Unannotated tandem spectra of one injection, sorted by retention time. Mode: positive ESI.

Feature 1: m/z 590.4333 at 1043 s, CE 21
top: m/z 102.128
high: m/z 590.434
mid: m/z 420.032 / 402.357 / 383.682 / 348.406 / 235.073 / 83.038

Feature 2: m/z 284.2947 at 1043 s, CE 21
top: m/z 284.295
low: m/z 284.056

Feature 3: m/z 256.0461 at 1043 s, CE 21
top: m/z 256.046 / 194.009
mid: m/z 125.107

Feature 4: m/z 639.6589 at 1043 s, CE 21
top: m/z 102.128
high: m/z 639.662
mid: m/z 566.571 / 203.173 / 116.016

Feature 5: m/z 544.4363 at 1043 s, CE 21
top: m/z 227.083 / 158.964
high: m/z 538.770 / 301.847 / 154.159 / 97.974

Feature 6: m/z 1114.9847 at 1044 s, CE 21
top: m/z 1107.896 / 863.939 / 787.461 / 607.083 / 283.276 / 254.036 / 253.156

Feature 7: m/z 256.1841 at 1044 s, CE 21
top: m/z 256.184
low: m/z 194.009 / 125.107

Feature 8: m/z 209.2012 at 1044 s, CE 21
top: m/z 209.201
low: m/z 167.034 / 149.023

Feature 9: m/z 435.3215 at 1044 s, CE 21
top: m/z 435.326
high: m/z 358.287 / 267.041 / 249.743 / 239.867 / 219.059 / 198.907 / 86.115 / 70.900

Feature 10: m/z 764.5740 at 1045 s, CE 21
top: m/z 102.128
high: m/z 103.131
mid: m/z 719.355 / 626.065 / 549.512 / 347.966 / 344.304 / 343.375 / 309.981 / 309.667 / 287.991 / 215.928 / 120.985 / 80.952

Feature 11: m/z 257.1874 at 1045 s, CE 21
top: m/z 257.187
low: m/z 196.004 / 195.012 / 135.913 / 89.084

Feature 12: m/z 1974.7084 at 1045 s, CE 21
top: m/z 1146.521 / 891.105 / 743.906 / 657.513 / 620.930 / 422.672 / 373.862

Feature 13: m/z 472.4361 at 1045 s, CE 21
top: m/z 412.710 / 410.048 / 387.212 / 368.193 / 105.973 / 102.128 / 96.055 / 92.123 / 80.948 / 80.930

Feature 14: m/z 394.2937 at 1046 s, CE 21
top: m/z 209.117 / 151.029 / 150.026
high: m/z 244.236 / 159.033

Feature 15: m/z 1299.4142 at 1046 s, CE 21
top: m/z 1142.998 / 803.570 / 783.116 / 173.209 / 161.029

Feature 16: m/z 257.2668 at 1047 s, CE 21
top: m/z 257.267
low: m/z 217.833 / 196.006 / 195.013 / 175.227 / 122.890 / 82.089 / 58.982

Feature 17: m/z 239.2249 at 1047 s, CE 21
top: m/z 102.128
mid: m/z 239.225 / 89.060

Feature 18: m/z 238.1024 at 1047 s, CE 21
top: m/z 132.089 / 131.086 / 102.128
high: m/z 238.105 / 214.158 / 176.017

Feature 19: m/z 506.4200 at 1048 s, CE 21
top: m/z 489.905 / 355.711 / 303.902 / 88.112

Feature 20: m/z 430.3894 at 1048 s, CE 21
top: m/z 158.964
mid: m/z 430.388 / 261.882 / 121.875 / 98.984 / 64.977 / 60.081 / 60.040

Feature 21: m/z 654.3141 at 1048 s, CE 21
top: m/z 88.112
high: m/z 651.111 / 461.539 / 206.012 / 180.072 / 119.083 / 91.881

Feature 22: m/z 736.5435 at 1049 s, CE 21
top: m/z 736.542
mid: m/z 663.454 / 607.389 / 551.328
low: m/z 638.671 / 221.782 / 185.875 / 157.922 / 92.042 / 79.917

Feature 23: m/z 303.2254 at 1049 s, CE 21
top: m/z 102.128
mid: m/z 129.863 / 95.005 / 88.112

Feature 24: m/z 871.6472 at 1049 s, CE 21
top: m/z 209.201
mid: m/z 871.652 / 864.766 / 689.584 / 609.474 / 503.379 / 462.927 / 369.027 / 359.344 / 355.108 / 200.078 / 196.795 / 185.166 / 112.112

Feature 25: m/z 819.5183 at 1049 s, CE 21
top: m/z 802.793 / 688.446 / 629.494 / 533.544 / 429.239 / 292.119 / 273.767 / 179.142 / 156.175 / 128.120

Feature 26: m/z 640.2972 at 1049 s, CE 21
top: m/z 102.128
mid: m/z 547.547 / 357.281 / 340.272 / 246.731 / 103.131

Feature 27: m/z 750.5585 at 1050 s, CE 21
top: m/z 750.558 / 88.112
low: m/z 663.454 / 607.391

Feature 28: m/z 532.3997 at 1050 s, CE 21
top: m/z 142.123
high: m/z 525.300 / 444.669 / 107.983 / 103.894 / 100.099 / 61.992

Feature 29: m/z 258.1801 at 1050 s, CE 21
top: m/z 258.179
mid: m/z 196.005
low: m/z 221.996 / 149.018 / 145.942 / 108.909

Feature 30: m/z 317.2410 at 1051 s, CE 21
top: m/z 102.128
mid: m/z 223.817 / 218.953 / 137.928 / 118.905 / 103.137

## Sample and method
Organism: Homo sapiens; human cytomegalovirus
MS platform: Thermo Orbitrap Exploris 240
This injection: strain: primary human foreskin fibroblasts (HFF); method: positive mode, reversed phase C18; material: cultured primary fibroblast cells; dose: 100 ug/mL; time: 72 hours post infection; treatment: HCMV infection with phosphonoacetic acid
Dataset: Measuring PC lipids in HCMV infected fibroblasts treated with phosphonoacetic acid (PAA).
